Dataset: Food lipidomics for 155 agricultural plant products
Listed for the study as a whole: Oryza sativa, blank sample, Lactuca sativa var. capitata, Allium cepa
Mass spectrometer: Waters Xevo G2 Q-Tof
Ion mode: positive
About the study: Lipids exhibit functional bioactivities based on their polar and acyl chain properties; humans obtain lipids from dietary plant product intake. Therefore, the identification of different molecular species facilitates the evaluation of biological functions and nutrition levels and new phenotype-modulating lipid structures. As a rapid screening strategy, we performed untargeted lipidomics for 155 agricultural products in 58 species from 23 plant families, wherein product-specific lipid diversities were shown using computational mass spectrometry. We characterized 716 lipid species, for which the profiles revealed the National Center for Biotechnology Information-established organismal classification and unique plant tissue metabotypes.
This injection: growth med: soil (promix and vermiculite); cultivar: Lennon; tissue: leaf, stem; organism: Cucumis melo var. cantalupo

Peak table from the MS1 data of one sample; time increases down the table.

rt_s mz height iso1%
771 693.457 3.9e2 -
771 169.131 8.0e2 -
771 118.085 3.9e2 -
771 170.130 9.3e2 -
772 171.150 5.5e2 -
772 710.479 8.6e2 -
772 183.149 4.2e2 -
772 188.958 1.0e3 -
772 714.498 4.9e2 -
772 155.117 3.6e2 -
772 190.958 9.5e2 -
772 689.505 5.1e2 -
773 691.509 8.8e2 -
773 712.480 8.7e2 -
773 142.121 3.4e2 -
773 129.101 3.6e2 -
774 125.110 3.2e2 -
774 689.494 6.9e2 -
774 151.118 3.4e2 -
774 188.953 7.6e2 -
774 792.563 3.9e2 -
774 207.158 5.7e2 -
774 111.089 4.3e2 -
775 690.513 6.2e2 -
775 200.056 4.7e2 -
775 713.489 3.6e2 -
775 688.487 1.1e3 -
776 301.220 5.4e2 -
776 186.042 4.4e2 -
776 207.161 3.3e2 -
776 114.091 5.7e2 -
776 111.093 3.8e2 -
776 714.511 4.1e2 46
777 144.982 3.7e2 -
777 200.062 3.5e2 -
779 690.510 5.6e2 39
779 688.488 5.9e2 -
779 171.154 3.9e2 -
779 142.124 4.8e2 -
780 710.451 3.4e2 -
780 712.473 3.3e2 -
781 200.063 5.6e2 -
782 714.501 3.9e2 -
782 169.131 5.9e2 -
782 129.105 5.3e2 -
783 129.102 3.4e2 -
783 158.149 4.1e2 -
783 199.172 3.5e2 -
784 181.030 4.1e2 -
784 144.981 7.6e2 -
784 171.148 7.9e2 -
784 691.509 3.5e2 -
785 688.485 5.0e2 -
785 111.092 4.2e2 -
786 169.133 4.1e2 -
786 114.091 5.0e2 -
786 144.984 4.5e2 -
786 170.124 7.0e2 -
786 128.109 5.5e2 -
787 186.042 3.4e2 -
788 170.132 5.1e2 -
788 197.001 3.3e2 -
788 139.127 4.6e2 -
789 207.156 4.4e2 -
789 712.496 3.7e2 -
789 149.930 1.0e3 -
790 147.930 9.0e2 -
791 196.999 3.5e2 -
791 688.481 3.2e2 -
791 169.135 3.9e2 -
793 171.151 9.1e2 -
793 170.128 6.9e2 -
793 149.932 8.7e2 -
794 118.085 4.8e2 -
794 139.077 3.8e2 -
794 103.957 3.2e2 -
795 182.988 3.6e2 -
795 128.106 3.5e2 -
796 171.148 7.3e2 -
797 105.956 4.8e2 -
797 103.958 3.5e2 -
798 190.958 1.2e3 -
798 169.135 4.8e2 -
798 170.123 4.3e2 -
799 182.985 6.5e2 -
799 146.981 1.2e3 -
800 169.129 4.2e2 -
800 197.002 3.8e2 -
801 188.958 8.9e2 -
802 122.075 3.6e2 -
803 198.097 3.5e2 -
804 146.981 1.0e3 -
804 103.956 4.0e2 -
804 197.000 3.9e2 -
805 391.282 3.3e2 -
808 111.090 7.4e2 -
808 171.149 1.0e3 16
809 188.960 7.6e2 -
810 155.973 5.0e2 -
810 128.109 3.7e2 -
811 182.988 3.5e2 -
811 207.157 3.3e2 -
813 128.109 4.3e2 -
813 188.957 9.0e2 -
813 170.130 8.4e2 -
815 170.135 5.5e2 -
816 118.084 4.1e2 -
816 177.049 6.3e2 -
817 188.963 3.8e2 -
817 149.929 6.9e2 -
817 169.129 3.4e2 -
817 147.937 3.3e2 -
818 129.101 3.8e2 -
819 190.957 1.0e3 -
820 188.958 9.3e2 -
821 171.150 7.8e2 -
821 169.134 3.6e2 -
822 190.964 4.3e2 -
824 171.147 8.8e2 11
825 190.949 7.1e2 -
827 170.129 7.8e2 -
827 103.958 4.1e2 -
827 170.135 4.5e2 -
828 146.976 4.7e2 -
829 169.132 3.9e2 -
830 149.026 5.4e2 -
830 128.106 4.3e2 -
831 199.173 3.3e2 -
831 199.160 3.6e2 -
832 118.085 4.8e2 -
832 171.152 3.9e2 -
833 147.931 1.2e3 -
834 170.132 5.1e2 -
835 146.977 4.0e2 -
836 188.953 5.1e2 -
838 188.957 6.3e2 -
840 171.148 1.0e3 -
840 146.980 8.3e2 -
841 118.088 3.4e2 -
841 171.145 7.1e2 -
842 153.127 3.8e2 -
842 188.959 6.0e2 -
843 169.129 3.5e2 -
843 170.128 1.0e3 -
844 170.124 6.5e2 -
844 169.133 4.2e2 -
845 188.957 9.3e2 -
845 190.958 7.6e2 -
845 105.953 3.8e2 -
846 129.103 4.0e2 -
847 199.170 4.1e2 -
847 139.121 6.0e2 -
848 147.931 7.7e2 -
848 149.931 1.1e3 -
848 129.100 3.3e2 -
849 170.131 4.9e2 -
850 190.955 6.3e2 -
851 197.000 4.8e2 -
851 188.961 9.4e2 -
851 213.179 3.5e2 -
851 169.132 5.3e2 -
852 171.149 8.1e2 -
852 190.956 5.2e2 -
854 171.145 8.9e2 -
854 170.129 5.2e2 -
854 190.962 4.0e2 -
854 111.089 3.8e2 -
855 149.020 4.6e2 -
855 190.958 6.7e2 -
855 147.935 5.0e2 -
859 170.128 4.8e2 -
859 198.161 4.7e2 -
859 190.955 8.0e2 -
860 199.166 3.7e2 -
860 188.961 7.9e2 -
860 199.170 4.4e2 -
861 171.146 7.4e2 -
861 155.108 3.3e2 -
862 188.955 1.0e3 -
862 170.130 5.9e2 -
863 207.157 4.4e2 -
864 158.153 5.4e2 -
864 170.126 6.3e2 -
864 129.105 4.0e2 -
864 170.133 4.8e2 -
865 171.145 8.8e2 -
867 188.957 7.7e2 -
867 190.959 9.8e2 -
868 258.111 3.9e2 -
868 391.298 5.7e2 -
869 251.185 3.3e2 -
